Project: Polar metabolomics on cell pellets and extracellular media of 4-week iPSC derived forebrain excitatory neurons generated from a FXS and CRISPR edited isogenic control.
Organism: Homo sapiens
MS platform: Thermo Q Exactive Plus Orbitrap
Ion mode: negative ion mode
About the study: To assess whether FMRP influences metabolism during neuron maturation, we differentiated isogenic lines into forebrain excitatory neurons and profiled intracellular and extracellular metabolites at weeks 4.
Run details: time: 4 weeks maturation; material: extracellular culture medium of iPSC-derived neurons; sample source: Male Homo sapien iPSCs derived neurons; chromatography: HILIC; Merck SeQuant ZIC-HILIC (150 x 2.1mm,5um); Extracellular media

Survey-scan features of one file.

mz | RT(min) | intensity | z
249.089 | 6.61 | 3.6e5 | -
268.096 | 6.61 | 3.6e5 | 1
186.041 | 6.61 | 3.5e5 | -
256.084 | 6.61 | 3.5e5 | -
222.078 | 6.61 | 3.4e5 | -
278.116 | 6.61 | 3.4e5 | -
114.049 | 6.61 | 3.4e5 | -
129.045 | 6.61 | 3.4e5 | -
259.095 | 6.61 | 3.3e5 | -
188.082 | 6.61 | 3.3e5 | -
266.116 | 6.61 | 3.3e5 | -
221.068 | 6.61 | 3.3e5 | -
254.105 | 6.61 | 3.2e5 | -
175.025 | 6.61 | 3.1e5 | -
171.030 | 6.61 | 3.1e5 | -
176.065 | 6.61 | 3.1e5 | -
129.029 | 6.61 | 3.0e5 | -
281.116 | 6.61 | 3.0e5 | 1
294.111 | 6.61 | 3.0e5 | -
197.058 | 6.61 | 3.0e5 | -
285.111 | 6.61 | 2.9e5 | -
235.074 | 6.61 | 2.9e5 | -
280.095 | 6.61 | 2.9e5 | -
226.109 | 6.61 | 2.8e5 | -
270.111 | 6.61 | 2.8e5 | -
229.073 | 6.61 | 2.8e5 | -
216.052 | 6.61 | 2.8e5 | -
239.069 | 6.61 | 2.8e5 | -
224.057 | 6.61 | 2.8e5 | -
308.126 | 6.61 | 2.7e5 | -
265.085 | 6.61 | 2.7e5 | -
234.100 | 6.61 | 2.6e5 | -
179.093 | 6.61 | 2.6e5 | -
256.095 | 6.61 | 2.6e5 | -
252.090 | 6.61 | 2.6e5 | -
244.120 | 6.61 | 2.5e5 | -
233.068 | 6.61 | 2.5e5 | -
121.003 | 6.61 | 2.5e5 | -
270.100 | 6.61 | 2.4e5 | -
257.079 | 6.61 | 2.4e5 | -
215.105 | 6.61 | 2.3e5 | -
84.044 | 6.61 | 2.3e5 | -
132.029 | 6.61 | 2.3e5 | -
238.094 | 6.61 | 2.3e5 | -
298.106 | 6.61 | 2.2e5 | -
235.083 | 6.61 | 2.2e5 | -
236.094 | 6.61 | 2.1e5 | -
233.104 | 6.61 | 2.1e5 | -
238.110 | 6.61 | 2.1e5 | -
245.116 | 6.61 | 2.1e5 | -
235.121 | 6.61 | 2.6e5 | -
76.969 | 6.63 | 1.1e6 | -
105.018 | 6.63 | 1.0e6 | -
237.124 | 6.63 | 8.0e5 | -
133.065 | 6.63 | 2.3e5 | -
297.153 | 6.63 | 2.1e5 | -
265.148 | 6.63 | 2.6e5 | -
142.050 | 6.65 | 1.4e6 | -
121.028 | 6.65 | 6.3e5 | -
115.052 | 6.65 | 5.0e5 | -
169.097 | 6.65 | 3.7e5 | -
96.976 | 6.65 | 2.9e5 | -
102.055 | 6.65 | 2.2e5 | -
220.101 | 6.68 | 1.3e6 | -
293.176 | 6.68 | 7.7e5 | 1
95.979 | 6.68 | 5.1e5 | -
199.073 | 6.70 | 6.7e5 | -
212.057 | 6.70 | 5.6e5 | -
187.073 | 6.70 | 4.5e5 | -
150.055 | 6.70 | 3.0e5 | -
163.039 | 6.70 | 3.0e5 | -
130.050 | 6.70 | 2.7e5 | -
238.085 | 6.70 | 2.7e5 | -
245.079 | 6.70 | 2.5e5 | -
176.093 | 6.70 | 2.3e5 | -
227.094 | 6.70 | 2.2e5 | -
166.025 | 6.70 | 2.2e5 | -
131.060 | 6.70 | 2.1e5 | -
128.932 | 6.70 | 2.1e5 | -
76.003 | 6.72 | 9.3e5 | -
115.014 | 6.72 | 7.5e5 | -
126.019 | 6.72 | 4.2e5 | -
217.091 | 6.72 | 3.7e5 | -
136.014 | 6.72 | 3.5e5 | -
391.155 | 6.72 | 3.4e5 | 1
405.105 | 6.72 | 3.3e5 | 1
194.056 | 6.72 | 3.1e5 | -
187.081 | 6.72 | 2.6e5 | -
265.044 | 6.72 | 2.2e5 | -
202.048 | 6.75 | 9.2e5 | -
186.086 | 6.75 | 6.7e5 | -
325.185 | 6.75 | 3.6e5 | 1
399.097 | 6.75 | 2.3e5 | 1
156.066 | 6.75 | 2.2e5 | -
148.039 | 6.75 | 2.2e5 | -
135.044 | 6.77 | 7.6e5 | -
126.935 | 6.77 | 2.7e5 | -
134.060 | 6.77 | 2.7e5 | -
121.028 | 6.79 | 8.1e5 | -
170.996 | 6.79 | 4.2e5 | -
170.072 | 6.79 | 2.7e5 | -
218.104 | 6.82 | 4.2e5 | -
168.041 | 6.82 | 2.7e5 | -
188.046 | 6.82 | 2.3e5 | -
127.014 | 6.82 | 2.3e5 | -
242.041 | 6.82 | 2.1e5 | -
114.019 | 6.84 | 1.3e6 | -
76.987 | 6.84 | 1.2e6 | -
94.003 | 6.84 | 1.1e6 | -
73.016 | 6.84 | 8.7e5 | -
148.062 | 6.84 | 4.8e5 | -
119.035 | 6.84 | 3.6e5 | -
84.019 | 6.84 | 3.1e5 | -
124.014 | 6.84 | 3.0e5 | -
139.014 | 6.84 | 2.8e5 | -
85.003 | 6.84 | 2.7e5 | -
178.073 | 6.84 | 2.4e5 | -
137.054 | 6.84 | 2.2e5 | -
134.054 | 6.84 | 2.2e5 | -
92.013 | 6.84 | 2.2e5 | -
167.045 | 6.84 | 2.2e5 | -
119.048 | 6.84 | 2.2e5 | -
83.032 | 6.84 | 2.1e5 | -
115.014 | 6.86 | 8.2e5 | -
100.998 | 6.86 | 4.3e5 | -
72.992 | 6.86 | 2.6e5 | -
93.027 | 6.86 | 2.3e5 | -
143.045 | 6.86 | 2.2e5 | -
121.028 | 6.89 | 7.8e5 | -
203.082 | 6.96 | 2.6e5 | -
199.170 | 6.96 | 2.2e5 | -
154.946 | 6.98 | 7.3e5 | -
162.959 | 7.01 | 2.4e5 | -
106.047 | 7.03 | 3.8e5 | -
91.021 | 7.03 | 2.2e5 | -
96.008 | 7.06 | 1.4e6 | -
76.003 | 7.06 | 1.2e6 | -
113.034 | 7.06 | 1.1e6 | -
115.014 | 7.06 | 1.0e6 | -
164.082 | 7.06 | 9.1e5 | -
94.029 | 7.06 | 8.6e5 | -
127.050 | 7.06 | 8.3e5 | -
98.035 | 7.06 | 7.3e5 | -
100.003 | 7.06 | 5.8e5 | -
141.030 | 7.06 | 5.0e5 | -
84.019 | 7.06 | 4.9e5 | -
155.045 | 7.06 | 4.5e5 | -
137.071 | 7.06 | 4.3e5 | -
108.032 | 7.06 | 4.3e5 | -
141.066 | 7.06 | 4.2e5 | -
126.019 | 7.06 | 4.0e5 | -
106.043 | 7.06 | 3.8e5 | -
125.071 | 7.06 | 3.3e5 | -
129.030 | 7.06 | 3.3e5 | -
168.077 | 7.06 | 3.2e5 | -
123.066 | 7.06 | 3.2e5 | -
216.052 | 7.06 | 3.1e5 | -
163.069 | 7.06 | 3.1e5 | -
167.045 | 7.06 | 3.0e5 | -
103.029 | 7.06 | 3.0e5 | -
96.032 | 7.06 | 2.9e5 | -
127.014 | 7.06 | 2.8e5 | -
85.039 | 7.06 | 2.7e5 | -
124.059 | 7.06 | 2.6e5 | -
192.041 | 7.06 | 2.6e5 | -
235.074 | 7.06 | 2.5e5 | -
154.025 | 7.06 | 2.4e5 | -
169.061 | 7.06 | 2.1e5 | -
195.052 | 7.06 | 2.1e5 | -
121.028 | 7.10 | 6.0e5 | -
135.044 | 7.10 | 3.0e5 | -
167.020 | 7.10 | 2.2e5 | -
225.089 | 7.15 | 1.3e6 | 1
146.054 | 7.15 | 1.2e6 | -
226.073 | 7.15 | 8.7e5 | -
255.100 | 7.15 | 8.5e5 | -
199.073 | 7.15 | 8.5e5 | -
237.089 | 7.15 | 8.3e5 | -
239.105 | 7.15 | 8.1e5 | -
229.084 | 7.15 | 6.9e5 | -
242.105 | 7.15 | 6.8e5 | -
115.050 | 7.15 | 6.0e5 | -
230.068 | 7.15 | 5.8e5 | -
227.105 | 7.15 | 5.8e5 | -
244.084 | 7.15 | 5.4e5 | -
220.084 | 7.15 | 5.0e5 | -
121.059 | 7.15 | 4.5e5 | -
252.100 | 7.15 | 4.4e5 | -
186.041 | 7.15 | 4.1e5 | -
266.116 | 7.15 | 4.0e5 | -
254.105 | 7.15 | 3.9e5 | -
259.095 | 7.15 | 3.8e5 | -
240.100 | 7.15 | 3.5e5 | -
222.078 | 7.15 | 3.4e5 | -
273.111 | 7.15 | 3.4e5 | -
249.089 | 7.15 | 3.3e5 | -
268.096 | 7.15 | 3.3e5 | -
242.068 | 7.15 | 3.2e5 | -
238.085 | 7.15 | 3.1e5 | -
160.087 | 7.15 | 3.0e5 | -
256.084 | 7.15 | 2.9e5 | -
279.100 | 7.15 | 2.9e5 | -
173.065 | 7.15 | 2.8e5 | -
241.121 | 7.15 | 2.7e5 | -
205.109 | 7.15 | 2.5e5 | -
233.068 | 7.15 | 2.4e5 | -
250.085 | 7.15 | 2.4e5 | -
110.071 | 7.15 | 2.3e5 | -
224.058 | 7.15 | 2.2e5 | -
269.080 | 7.15 | 2.1e5 | -
78.918 | 7.17 | 7.0e5 | -
257.819 | 7.18 | 2.2e5 | -
104.024 | 7.20 | 8.0e5 | -
80.915 | 7.20 | 7.7e5 | -
84.027 | 7.20 | 4.6e5 | -
85.003 | 7.20 | 2.9e5 | -
255.822 | 7.20 | 2.3e5 | -
94.003 | 7.22 | 1.5e6 | -
213.089 | 7.22 | 1.4e6 | -
204.089 | 7.22 | 1.4e6 | -
89.013 | 7.22 | 1.4e6 | -
138.030 | 7.22 | 1.4e6 | -
191.057 | 7.22 | 1.4e6 | -
147.030 | 7.22 | 1.4e6 | -
185.083 | 7.22 | 1.4e6 | -
196.062 | 7.22 | 1.3e6 | -
166.061 | 7.22 | 1.3e6 | -
188.057 | 7.22 | 1.3e6 | -
200.094 | 7.22 | 1.3e6 | -
134.071 | 7.22 | 1.2e6 | -
96.055 | 7.22 | 1.2e6 | -
139.050 | 7.22 | 1.2e6 | -
155.035 | 7.22 | 1.2e6 | -
156.056 | 7.22 | 1.2e6 | -
178.061 | 7.22 | 1.2e6 | -
161.082 | 7.22 | 1.2e6 | -
118.004 | 7.22 | 1.2e6 | -
165.077 | 7.22 | 1.2e6 | -
205.073 | 7.22 | 1.1e6 | -
212.094 | 7.22 | 1.1e6 | -
142.040 | 7.22 | 1.1e6 | -
159.030 | 7.22 | 1.1e6 | -
200.057 | 7.22 | 1.1e6 | -
199.062 | 7.22 | 1.0e6 | -
119.060 | 7.22 | 1.0e6 | -
203.093 | 7.22 | 1.0e6 | -
174.078 | 7.22 | 1.0e6 | -
158.035 | 7.22 | 9.7e5 | -
143.035 | 7.22 | 9.7e5 | -
151.050 | 7.22 | 9.7e5 | -
179.057 | 7.22 | 9.7e5 | -
135.067 | 7.22 | 9.7e5 | -
169.051 | 7.22 | 9.6e5 | -
211.073 | 7.22 | 9.6e5 | -
203.057 | 7.22 | 9.0e5 | -
158.071 | 7.22 | 8.9e5 | -
191.093 | 7.22 | 8.9e5 | -
110.043 | 7.22 | 8.7e5 | -
193.072 | 7.22 | 8.6e5 | -
110.024 | 7.22 | 8.4e5 | -
182.046 | 7.22 | 8.2e5 | -
176.057 | 7.22 | 8.1e5 | -
176.046 | 7.22 | 8.1e5 | -
162.078 | 7.22 | 8.1e5 | -
172.051 | 7.22 | 7.9e5 | -
162.030 | 7.22 | 7.9e5 | -
176.082 | 7.22 | 7.8e5 | -
185.046 | 7.22 | 7.8e5 | -
117.045 | 7.22 | 7.3e5 | -
241.084 | 7.22 | 7.2e5 | -
100.998 | 7.22 | 7.2e5 | -
149.035 | 7.22 | 7.1e5 | -
177.041 | 7.22 | 6.9e5 | -
217.073 | 7.22 | 6.9e5 | -
218.068 | 7.22 | 6.8e5 | -
188.093 | 7.22 | 6.8e5 | -
170.046 | 7.22 | 6.8e5 | -
115.029 | 7.22 | 6.7e5 | -
240.089 | 7.22 | 6.4e5 | -
190.062 | 7.22 | 6.1e5 | -
215.093 | 7.22 | 6.1e5 | -
147.055 | 7.22 | 6.0e5 | -
224.094 | 7.22 | 6.0e5 | -
180.077 | 7.22 | 5.9e5 | -
219.088 | 7.22 | 5.9e5 | -
213.078 | 7.22 | 5.9e5 | -
79.029 | 7.22 | 5.6e5 | -
181.051 | 7.22 | 5.6e5 | -
141.020 | 7.22 | 5.6e5 | -
146.046 | 7.22 | 5.5e5 | -
218.104 | 7.22 | 5.5e5 | -
119.035 | 7.22 | 5.5e5 | -
189.041 | 7.22 | 5.5e5 | -
168.041 | 7.22 | 5.5e5 | -
257.116 | 7.22 | 5.4e5 | -
97.003 | 7.22 | 5.4e5 | -
144.019 | 7.22 | 5.3e5 | -
246.100 | 7.22 | 5.2e5 | -
258.100 | 7.22 | 5.2e5 | -
201.089 | 7.22 | 5.1e5 | -
212.057 | 7.22 | 5.0e5 | -
123.030 | 7.22 | 5.0e5 | -
153.030 | 7.22 | 4.9e5 | -
251.105 | 7.22 | 4.8e5 | -
187.073 | 7.22 | 4.7e5 | -
207.088 | 7.22 | 4.6e5 | -
186.067 | 7.22 | 4.5e5 | -
170.072 | 7.22 | 4.4e5 | -
192.077 | 7.22 | 4.4e5 | -
187.098 | 7.22 | 4.2e5 | -
195.067 | 7.22 | 4.2e5 | -
215.068 | 7.22 | 4.1e5 | -
149.082 | 7.22 | 4.1e5 | -
167.057 | 7.22 | 4.1e5 | -
174.041 | 7.22 | 3.9e5 | -
206.068 | 7.22 | 3.9e5 | -
194.056 | 7.22 | 3.9e5 | -
119.048 | 7.22 | 3.9e5 | -
178.073 | 7.22 | 3.7e5 | -
153.066 | 7.22 | 3.7e5 | -
106.036 | 7.22 | 3.6e5 | -
231.100 | 7.22 | 3.6e5 | -
231.089 | 7.22 | 3.6e5 | -
234.100 | 7.22 | 3.5e5 | -
106.016 | 7.22 | 3.4e5 | -
106.044 | 7.22 | 3.3e5 | -
197.058 | 7.22 | 3.3e5 | -
164.057 | 7.22 | 3.3e5 | -
179.093 | 7.22 | 3.2e5 | -
129.045 | 7.22 | 3.2e5 | -
239.069 | 7.22 | 3.2e5 | -
156.031 | 7.22 | 3.1e5 | -
152.082 | 7.22 | 3.1e5 | -
214.109 | 7.22 | 3.1e5 | -
188.046 | 7.22 | 3.1e5 | -
192.088 | 7.22 | 3.1e5 | -
215.105 | 7.22 | 3.0e5 | -
215.057 | 7.22 | 3.0e5 | -
139.014 | 7.22 | 3.0e5 | -
204.052 | 7.22 | 2.9e5 | -
96.044 | 7.22 | 2.9e5 | -
207.052 | 7.22 | 2.9e5 | -
281.116 | 7.22 | 2.9e5 | -
176.093 | 7.22 | 2.8e5 | -
238.074 | 7.22 | 2.8e5 | -
208.062 | 7.22 | 2.8e5 | -
199.098 | 7.22 | 2.7e5 | -
225.078 | 7.22 | 2.6e5 | -
197.046 | 7.22 | 2.6e5 | -
139.061 | 7.22 | 2.6e5 | -
145.040 | 7.22 | 2.6e5 | -
209.067 | 7.22 | 2.5e5 | -
283.095 | 7.22 | 2.5e5 | -
166.025 | 7.22 | 2.3e5 | -
201.041 | 7.22 | 2.3e5 | -
217.092 | 7.22 | 2.2e5 | -
217.109 | 7.22 | 2.2e5 | -
260.115 | 7.22 | 2.1e5 | -
197.083 | 7.25 | 5.2e5 | -
199.804 | 7.27 | 1.2e6 | -
164.835 | 7.27 | 5.9e5 | -
163.839 | 7.29 | 7.3e5 | -
239.004 | 7.29 | 7.2e5 | -
215.032 | 7.29 | 3.9e5 | -
243.100 | 7.32 | 1.0e6 | -
137.046 | 7.32 | 7.7e5 | -
232.084 | 7.32 | 7.5e5 | -
226.073 | 7.32 | 7.4e5 | -
165.836 | 7.32 | 6.9e5 | -
267.100 | 7.32 | 5.6e5 | 1
253.085 | 7.32 | 5.6e5 | -
223.074 | 7.32 | 5.5e5 | -
220.083 | 7.32 | 5.3e5 | -
269.116 | 7.32 | 5.2e5 | -
180.041 | 7.32 | 4.6e5 | -
227.069 | 7.32 | 3.8e5 | -
264.101 | 7.32 | 3.7e5 | -
271.095 | 7.32 | 3.4e5 | -
285.111 | 7.32 | 3.1e5 | -
282.111 | 7.32 | 3.1e5 | 1
226.110 | 7.32 | 3.0e5 | -
221.068 | 7.32 | 3.0e5 | -
278.116 | 7.32 | 3.0e5 | -
229.073 | 7.32 | 2.9e5 | -
256.095 | 7.32 | 2.8e5 | -
253.121 | 7.32 | 2.8e5 | -
270.111 | 7.32 | 2.7e5 | -
226.085 | 7.32 | 2.7e5 | -
245.079 | 7.32 | 2.7e5 | -
227.094 | 7.32 | 2.6e5 | -
243.065 | 7.32 | 2.6e5 | -
280.096 | 7.32 | 2.6e5 | -
257.080 | 7.32 | 2.6e5 | -
296.127 | 7.32 | 2.5e5 | -
229.050 | 7.32 | 2.4e5 | -
248.079 | 7.32 | 2.4e5 | -
244.120 | 7.32 | 2.4e5 | -
233.104 | 7.32 | 2.2e5 | -
265.085 | 7.32 | 2.1e5 | 1
262.095 | 7.32 | 2.1e5 | -
